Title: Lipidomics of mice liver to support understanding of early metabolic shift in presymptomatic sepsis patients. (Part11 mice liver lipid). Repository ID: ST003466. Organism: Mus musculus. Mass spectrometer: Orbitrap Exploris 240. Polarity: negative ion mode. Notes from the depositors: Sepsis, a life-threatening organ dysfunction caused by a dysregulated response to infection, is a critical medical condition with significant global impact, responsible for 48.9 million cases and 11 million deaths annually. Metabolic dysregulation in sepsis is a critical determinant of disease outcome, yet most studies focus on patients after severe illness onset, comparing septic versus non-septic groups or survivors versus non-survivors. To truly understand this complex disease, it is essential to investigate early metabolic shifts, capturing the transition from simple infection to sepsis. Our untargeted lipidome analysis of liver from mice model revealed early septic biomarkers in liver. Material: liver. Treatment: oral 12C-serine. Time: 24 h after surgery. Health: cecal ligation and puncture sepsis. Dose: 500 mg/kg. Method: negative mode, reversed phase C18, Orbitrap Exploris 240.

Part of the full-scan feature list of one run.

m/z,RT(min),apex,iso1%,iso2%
805.078,4.43,7.3e4,66,65
695.130,4.44,1.0e5,57,39
574.451,4.48,1.7e5,-,-
346.177,4.48,1.3e5,31,-
261.892,4.53,9.5e4,-,-
831.502,4.56,9.5e4,54,-
207.837,4.59,2.1e5,-,-
618.477,4.64,1.8e5,41,-
574.451,4.65,9.8e4,40,-
881.518,4.66,1.7e5,50,17
855.502,4.66,1.5e5,49,25
734.476,4.69,6.6e4,-,-
872.544,4.73,2.1e5,60,-
576.863,4.73,1.5e5,-,-
232.915,4.73,1.0e5,-,-
604.462,4.73,9.7e4,-,-
795.517,4.73,9.2e4,-,-
930.073,4.73,7.7e4,-,-
902.114,4.74,4.0e5,73,56
920.029,4.74,3.8e5,67,65
387.097,4.74,3.5e5,32,23
918.032,4.74,2.7e5,77,-
888.133,4.74,2.1e5,51,-
942.067,4.74,2.1e5,56,100
845.164,4.74,2.0e5,-,-
871.184,4.74,1.6e5,-,-
203.074,4.74,1.6e5,-,-
872.185,4.74,1.5e5,-,-
683.437,4.74,1.5e5,43,-
201.071,4.74,1.3e5,-,-
227.496,4.74,8.2e4,-,-
928.069,4.74,7.8e4,-,-
628.806,4.74,7.7e4,-,-
514.832,4.74,7.6e4,-,-
305.917,4.74,7.5e4,-,-
622.856,4.74,7.1e4,-,-
654.808,4.74,6.9e4,-,-
319.889,4.74,6.9e4,-,-
241.057,4.75,3.5e5,-,-
905.062,4.75,3.0e5,80,95
378.918,4.75,2.7e5,-,-
941.146,4.75,2.6e5,81,60
918.167,4.75,2.5e5,71,39
917.166,4.75,2.5e5,-,-
829.194,4.75,2.5e5,57,38
224.028,4.75,1.7e5,-,-
225.025,4.75,1.2e5,-,-
310.870,4.75,1.2e5,-,-
880.060,4.75,1.1e5,76,-
931.075,4.75,1.1e5,-,-
424.911,4.75,9.4e4,-,-
259.934,4.75,7.5e4,-,-
929.070,4.75,7.4e4,-,-
254.917,4.75,7.1e4,-,-
384.875,4.75,7.0e4,-,-
492.898,4.75,6.6e4,-,-
820.187,4.76,3.8e5,74,73
847.162,4.76,2.4e5,63,45
846.166,4.76,2.2e5,-,-
592.837,4.76,1.1e5,-,-
890.173,4.76,1.1e5,80,-
356.923,4.76,9.4e4,-,-
297.047,4.76,9.0e4,-,-
915.089,4.76,8.9e4,71,107
227.493,4.76,8.7e4,-,-
418.894,4.76,8.2e4,-,-
886.134,4.77,2.6e5,73,-
831.503,4.77,6.7e4,-,-
618.477,4.80,2.5e5,-,-
780.481,4.80,7.7e4,67,-
857.518,4.81,1.8e5,50,-
881.517,4.81,1.2e5,47,-
200.859,4.81,1.1e5,-,-
822.528,4.81,1.1e5,-,-
695.129,4.84,6.5e4,45,-
407.295,4.87,7.3e4,28,-
743.486,4.89,1.2e5,50,-
926.036,4.90,6.4e4,59,-
779.115,4.90,6.4e4,62,94
877.114,4.91,8.9e4,80,69
857.132,4.91,6.8e4,73,54
914.009,4.92,1.5e5,74,105
924.038,4.93,6.7e4,79,-
352.854,4.93,6.4e4,-,-
798.528,4.97,3.2e5,52,16
209.834,4.97,1.0e5,-,-
681.422,5.01,6.5e4,37,-
784.492,5.02,3.5e5,51,14
922.559,5.02,8.8e4,56,-
734.476,5.11,9.0e4,38,-
816.539,5.11,7.9e4,48,-
704.026,5.13,2.2e5,47,96
667.135,5.13,2.0e5,53,35
714.054,5.13,1.8e5,60,54
708.021,5.13,7.7e4,52,-
717.052,5.13,7.5e4,34,-
795.517,5.14,1.7e5,51,15
822.529,5.15,2.2e5,49,-
409.311,5.15,1.3e5,35,-
949.506,5.15,6.9e4,54,-
544.173,5.17,7.7e4,-,-
837.490,5.18,6.5e4,40,-
546.170,5.19,8.1e4,-,-
235.926,5.20,4.1e5,-,-
352.854,5.20,2.9e5,-,-
239.949,5.20,2.5e5,-,-
215.868,5.20,2.5e5,-,-
225.897,5.20,2.0e5,-,-
229.920,5.20,1.8e5,-,-
217.865,5.20,1.8e5,-,-
200.859,5.20,1.5e5,-,-
212.911,5.20,1.3e5,-,-
231.917,5.20,1.1e5,-,-
227.894,5.20,8.5e4,-,-
219.892,5.20,8.2e4,-,-
205.988,5.20,8.2e4,-,-
225.798,5.20,8.0e4,-,-
241.946,5.20,7.7e4,-,-
228.846,5.20,7.5e4,-,-
252.927,5.20,6.6e4,-,-
892.531,5.24,3.6e5,49,17
207.837,5.24,2.8e5,-,-
960.518,5.24,1.5e5,43,-
1022.489,5.24,1.4e5,52,-
814.515,5.24,1.2e5,42,45
954.501,5.25,2.0e5,47,22
876.506,5.25,7.2e4,52,-
1090.477,5.26,7.3e4,-,-
878.032,5.28,3.3e5,79,104
888.061,5.28,1.5e5,81,43
868.002,5.28,1.4e5,68,100
681.422,5.28,1.3e5,62,-
831.113,5.28,8.5e4,79,81
218.817,5.28,7.5e4,-,-
297.869,5.28,6.4e4,-,-
632.492,5.29,2.9e5,56,-
203.087,5.29,1.7e5,-,-
802.122,5.29,1.2e5,78,84
789.144,5.29,1.2e5,-,-
203.074,5.29,1.1e5,-,-
790.145,5.29,1.0e5,64,-
588.466,5.30,1.5e5,51,-
201.071,5.30,8.2e4,-,-
815.141,5.30,6.5e4,62,-
745.549,5.31,1.3e5,41,-
710.476,5.31,1.2e5,55,-
274.960,5.31,8.5e4,-,-
839.507,5.32,1.1e5,55,-
864.456,5.32,7.7e4,47,52
259.816,5.32,7.5e4,-,-
907.535,5.32,6.7e4,66,-
1088.395,5.32,6.5e4,-,-
828.479,5.33,3.9e5,56,17
916.531,5.33,2.8e5,51,17
890.449,5.33,2.4e5,57,16
958.436,5.33,2.2e5,39,-
978.501,5.33,1.3e5,52,-
838.515,5.33,9.3e4,-,-
922.467,5.33,7.8e4,53,-
874.478,5.33,7.6e4,-,-
900.507,5.33,6.5e4,-,-
1026.424,5.34,8.0e4,-,-
951.418,5.34,8.0e4,-,-
352.854,5.34,7.2e4,-,-
904.464,5.34,7.0e4,-,-
896.466,5.35,1.4e5,51,25
1046.490,5.35,8.7e4,70,-
984.518,5.36,8.3e4,48,-
760.492,5.37,3.3e5,45,13
893.155,5.40,1.4e5,79,75
822.070,5.40,1.2e5,80,-
832.099,5.40,8.0e4,69,81
748.513,5.40,7.5e4,42,-
778.503,5.40,6.7e4,50,-
824.068,5.41,1.4e5,63,39
832.513,5.45,2.7e5,-,-
1045.436,5.50,7.5e4,49,79
993.492,5.51,3.2e5,71,25
973.487,5.51,2.1e5,62,19
203.087,5.51,1.6e5,-,-
734.476,5.51,1.3e5,60,-
1071.432,5.51,1.1e5,55,-
201.071,5.51,1.0e5,-,-
1009.466,5.51,9.8e4,69,-
1191.435,5.51,8.2e4,56,-
999.446,5.51,7.5e4,-,-
710.476,5.51,7.0e4,-,-
1055.463,5.52,3.7e5,59,18
798.528,5.52,2.5e5,46,16
779.115,5.52,2.1e5,63,80
915.476,5.52,1.9e5,53,58
955.485,5.52,1.7e5,73,-
1123.449,5.52,1.6e5,57,35
977.462,5.52,1.6e5,41,21
1139.417,5.52,1.2e5,63,-
1207.402,5.52,1.2e5,-,-
941.478,5.52,9.4e4,93,-
983.463,5.52,7.5e4,54,51
789.144,5.52,7.2e4,-,-
971.497,5.52,6.9e4,80,-
